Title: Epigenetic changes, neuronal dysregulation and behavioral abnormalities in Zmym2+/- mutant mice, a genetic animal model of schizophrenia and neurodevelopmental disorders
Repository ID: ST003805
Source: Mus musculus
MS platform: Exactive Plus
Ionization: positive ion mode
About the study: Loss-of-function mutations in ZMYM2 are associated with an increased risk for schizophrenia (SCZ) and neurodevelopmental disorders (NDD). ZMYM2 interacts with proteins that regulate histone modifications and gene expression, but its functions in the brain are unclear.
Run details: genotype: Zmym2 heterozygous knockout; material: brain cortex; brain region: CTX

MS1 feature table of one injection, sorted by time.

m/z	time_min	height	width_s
258.280	9.57	7.7e4	3
744.652	9.57	2.3e5	2
718.635	9.57	1.7e5	4
752.506	9.57	1.3e5	2
659.503	9.57	1.2e5	4
696.503	9.57	1.0e5	13
735.516	9.57	9.1e4	3
844.664	9.57	7.8e4	3
764.651	9.57	1.3e5	3
624.521	9.57	7.9e4	2
610.505	9.58	7.6e4	4
799.669	9.59	3.5e5	4
425.363	9.59	1.3e5	39
583.567	9.59	1.3e5	3
623.618	9.59	1.0e5	5
765.586	9.59	1.0e5	2
846.635	9.59	9.7e4	3
425.400	9.59	7.6e4	2
641.627	9.60	2.4e5	3
783.575	9.60	2.4e5	14
596.490	9.60	9.6e4	16
495.405	9.60	8.2e4	6
316.285	9.60	7.8e4	3
868.607	9.60	2.3e5	3
629.607	9.60	1.9e5	4
589.532	9.60	1.0e5	2
369.301	9.60	9.9e4	8
686.440	9.60	8.9e4	9
252.046	9.60	8.6e4	5
722.510	9.60	8.1e4	10
624.641	9.61	3.9e5	3
604.604	9.61	1.5e5	3
886.631	9.61	1.4e5	6
470.385	9.61	1.3e5	11
833.717	9.61	1.3e5	2
369.384	9.61	1.1e5	13
598.505	9.61	8.1e4	5
640.624	9.61	6.3e5	3
668.594	9.61	6.1e5	3
615.581	9.61	2.8e5	3
622.613	9.61	1.9e5	3
740.604	9.61	1.0e5	14
857.720	9.61	8.4e4	2
625.519	9.61	7.8e4	3
862.556	9.61	7.5e4	3
815.712	9.62	2.3e5	3
768.662	9.62	1.7e5	3
869.611	9.62	1.1e5	3
660.591	9.62	7.5e4	3
859.519	9.62	1.3e5	6
467.410	9.62	9.8e4	9
596.608	9.62	9.2e4	4
894.635	9.62	9.2e4	5
458.385	9.62	8.9e4	35
612.521	9.62	8.9e4	13
842.527	9.62	8.6e4	4
684.570	9.62	7.6e4	1
558.510	9.62	2.0e5	9
630.581	9.62	1.3e5	3
651.652	9.62	1.0e5	4
251.047	9.62	1.0e5	42
572.526	9.62	9.0e4	4
897.593	9.62	7.8e4	1
608.598	9.63	3.9e5	3
628.604	9.63	3.7e5	3
794.606	9.63	2.4e5	3
820.597	9.63	1.8e5	2
590.588	9.63	1.4e5	3
620.562	9.63	1.1e5	3
582.474	9.63	1.1e5	36
514.411	9.63	9.6e4	6
299.259	9.63	9.0e4	29
272.259	9.63	8.8e4	3
775.543	9.63	3.6e5	4
768.524	9.63	1.7e5	3
589.556	9.63	1.6e5	4
512.432	9.63	1.5e5	11
528.427	9.63	1.2e5	9
556.422	9.63	1.0e5	6
726.624	9.63	9.4e4	4
745.638	9.63	9.2e4	5
407.352	9.63	8.0e4	5
793.641	9.64	6.2e5	3
796.621	9.64	4.0e5	6
829.652	9.64	2.5e5	5
359.316	9.64	2.1e5	19
498.416	9.64	1.6e5	15
637.306	9.64	1.5e5	17
790.104	9.64	1.3e5	2
638.609	9.64	1.2e5	3
458.348	9.64	1.0e5	10
674.557	9.64	9.0e4	7
627.576	9.64	8.5e4	6
439.342	9.64	8.5e4	3
329.006	9.64	7.7e4	3
631.622	9.64	3.2e5	4
748.587	9.64	1.5e5	5
542.442	9.64	1.4e5	11
439.379	9.65	1.3e5	19
584.490	9.65	1.1e5	10
282.280	9.65	8.7e4	14
502.374	9.65	8.5e4	5
728.604	9.65	3.2e5	6
825.558	9.65	3.0e5	5
868.735	9.65	2.9e5	3
688.589	9.65	2.9e5	4
710.474	9.65	2.7e5	5
742.620	9.65	2.5e5	6
654.333	9.65	2.4e5	290
818.540	9.65	2.3e5	4
285.243	9.65	1.4e5	11
900.651	9.65	1.3e5	5
794.646	9.65	1.2e5	3
640.515	9.65	1.2e5	14
807.573	9.65	1.0e5	7
584.526	9.65	9.5e4	19
467.374	9.65	9.0e4	11
598.505	9.65	8.8e4	7
355.285	9.65	8.1e4	45
481.389	9.65	8.1e4	3
486.380	9.65	8.0e4	4
423.347	9.65	7.9e4	2
623.368	9.65	7.9e4	1
453.358	9.65	7.7e4	12
630.619	9.66	5.2e5	3
828.648	9.66	4.1e5	4
819.695	9.66	4.0e5	3
555.536	9.66	2.9e5	4
666.640	9.66	1.7e5	4
744.634	9.66	1.7e5	7
917.642	9.66	1.2e5	4
554.480	9.66	1.0e5	10
830.657	9.66	1.0e5	5
909.532	9.66	9.9e4	7
586.577	9.66	8.5e4	4
540.536	9.66	8.1e4	3
269.212	9.66	8.0e4	7
648.629	9.66	5.9e5	4
892.542	9.66	1.2e5	4
547.400	9.66	1.2e5	10
430.353	9.66	1.1e5	9
734.596	9.66	1.0e5	6
568.458	9.66	9.9e4	45
469.390	9.66	9.8e4	5
632.626	9.66	8.8e4	2
226.217	9.66	8.0e4	5
416.374	9.66	7.7e4	10
427.379	9.66	7.7e4	6
404.237	9.66	2.0e5	297
743.623	9.66	1.3e5	12
772.664	9.66	1.3e5	13
554.443	9.66	1.2e5	17
612.484	9.66	9.8e4	8
874.675	9.66	9.7e4	7
432.886	9.66	8.3e4	2
278.233	9.66	8.1e4	7
582.510	9.66	7.6e4	4
824.556	9.67	6.0e5	5
817.686	9.67	2.7e5	2
819.544	9.67	1.3e5	4
598.468	9.67	1.2e5	9
556.538	9.67	1.1e5	3
610.506	9.67	1.1e5	7
297.279	9.67	9.4e4	136
514.448	9.67	8.2e4	14
355.321	9.67	1.2e5	23
577.518	9.67	1.2e5	6
584.453	9.67	9.3e4	6
411.347	9.68	1.4e5	3
369.301	9.68	1.0e5	2
596.526	9.68	8.8e4	19
784.614	9.68	4.4e5	3
343.296	9.68	3.0e5	295
371.316	9.68	3.0e5	296
845.720	9.68	2.8e5	3
433.332	9.68	1.5e5	293
399.347	9.68	1.1e5	37
754.620	9.68	1.1e5	16
411.384	9.68	1.0e5	30
568.495	9.68	9.7e4	25
486.416	9.68	9.0e4	29
886.525	9.68	8.9e4	2
852.633	9.69	5.1e5	3
447.347	9.69	1.8e5	293
526.448	9.69	1.6e5	3
652.625	9.69	1.5e5	4
428.374	9.69	1.3e5	6
357.301	9.69	1.0e5	14
500.396	9.69	9.8e4	18
746.571	9.69	8.8e4	4
427.342	9.69	7.7e4	2
468.478	9.69	1.7e5	4
486.380	9.69	9.1e4	2
634.614	9.70	3.1e5	4
383.316	9.70	1.2e5	40
838.555	9.70	9.2e4	5
921.637	9.70	8.6e4	2
826.571	9.70	3.5e5	4
798.638	9.70	3.2e5	5
451.452	9.70	1.4e5	4
